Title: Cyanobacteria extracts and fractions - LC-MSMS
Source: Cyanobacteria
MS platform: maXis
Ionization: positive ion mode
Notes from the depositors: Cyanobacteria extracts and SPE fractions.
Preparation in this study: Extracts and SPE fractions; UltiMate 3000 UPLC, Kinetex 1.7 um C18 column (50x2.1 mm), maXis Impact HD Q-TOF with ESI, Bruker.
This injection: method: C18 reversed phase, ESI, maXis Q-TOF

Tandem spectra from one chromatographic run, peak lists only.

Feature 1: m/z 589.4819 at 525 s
95.0533/18; 109.0707/15; 121.0724/19; 123.0882/13; 135.0899/20; 149.1073/14; 261.2060/47; 311.2464/100; 312.2496/22; 335.2475/69; 336.2513/16; 571.4716/42; 572.4736/17; 589.4816/61

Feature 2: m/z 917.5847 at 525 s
551.2637/100; 552.2683/55; 553.2758/18; 607.2502/6; 621.2699/6; 638.2748/7; 639.2807/48; 640.2869/22; 773.5220/10; 774.5235/18; 775.5301/6; 830.5738/12; 831.5787/6; 917.5851/56

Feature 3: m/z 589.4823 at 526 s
95.0533/20; 109.0711/19; 121.0728/18; 135.0898/17; 149.1074/18; 163.1249/11; 261.2066/42; 311.2455/100; 312.2497/25; 335.2466/64; 336.2500/17; 571.4709/41; 572.4738/14; 589.4812/61

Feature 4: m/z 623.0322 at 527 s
289.9299/5; 331.9423/9; 351.9511/6; 368.2711/5; 393.9629/17; 413.9713/11; 415.9662/9; 455.9813/14; 475.9892/15; 477.9846/32; 540.0032/82; 541.0070/8; 558.0154/27; 623.0319/100

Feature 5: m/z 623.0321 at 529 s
331.9440/8; 351.9504/6; 368.2690/7; 393.9634/16; 413.9700/11; 415.9649/9; 455.9823/16; 457.9754/5; 475.9895/14; 477.9857/26; 540.0032/79; 541.0076/10; 558.0166/24; 623.0319/100

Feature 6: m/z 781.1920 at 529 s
223.0458/3; 284.9968/2; 299.0498/4; 300.0506/2; 301.0474/3; 355.0607/8; 356.0614/7; 357.0591/8; 358.0595/2; 359.0199/3; 361.0177/3; 371.0924/2; 373.0903/3; 781.1917/100

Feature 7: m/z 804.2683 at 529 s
299.0494/9; 355.0611/14; 356.0616/5; 359.0471/10; 467.0980/11; 520.2935/8; 521.3041/9; 522.3101/8; 541.1188/16; 542.1207/8; 543.1174/6; 800.5406/100; 801.5441/50; 802.5461/14

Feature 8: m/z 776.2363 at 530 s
223.0460/30; 281.0378/17; 284.9965/21; 299.0496/40; 300.0504/11; 341.0081/14; 355.0609/100; 356.0615/36; 357.0587/21; 359.0198/34; 360.0201/11; 371.0926/34; 372.0936/12; 429.0827/24

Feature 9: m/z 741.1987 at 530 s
149.0199/32; 167.0325/25; 221.0664/15; 225.0253/21; 239.0784/27; 281.0377/44; 299.0495/100; 300.0502/26; 341.0082/23; 344.9675/15; 355.0608/22; 359.0195/52; 360.0201/16; 415.0301/29

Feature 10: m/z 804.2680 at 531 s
281.0384/31; 299.0494/79; 300.0509/31; 355.0608/100; 356.0617/33; 359.0208/59; 359.0460/51; 371.0923/33; 429.0839/37; 467.0977/61; 541.1198/82; 542.1188/42; 800.5413/67; 801.5427/37

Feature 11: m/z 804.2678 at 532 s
299.0492/72; 300.0502/30; 355.0610/96; 356.0612/44; 359.0212/55; 359.0463/63; 371.0927/41; 429.0825/39; 467.0973/74; 468.0978/34; 541.1180/100; 542.1195/48; 543.1166/36; 800.5401/31

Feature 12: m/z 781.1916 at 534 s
223.0459/5; 284.9962/4; 299.0498/7; 300.0501/4; 301.0477/4; 355.0604/11; 356.0616/10; 357.0592/13; 358.0594/4; 359.0189/4; 360.0211/3; 361.0174/4; 373.0907/4; 781.1913/100
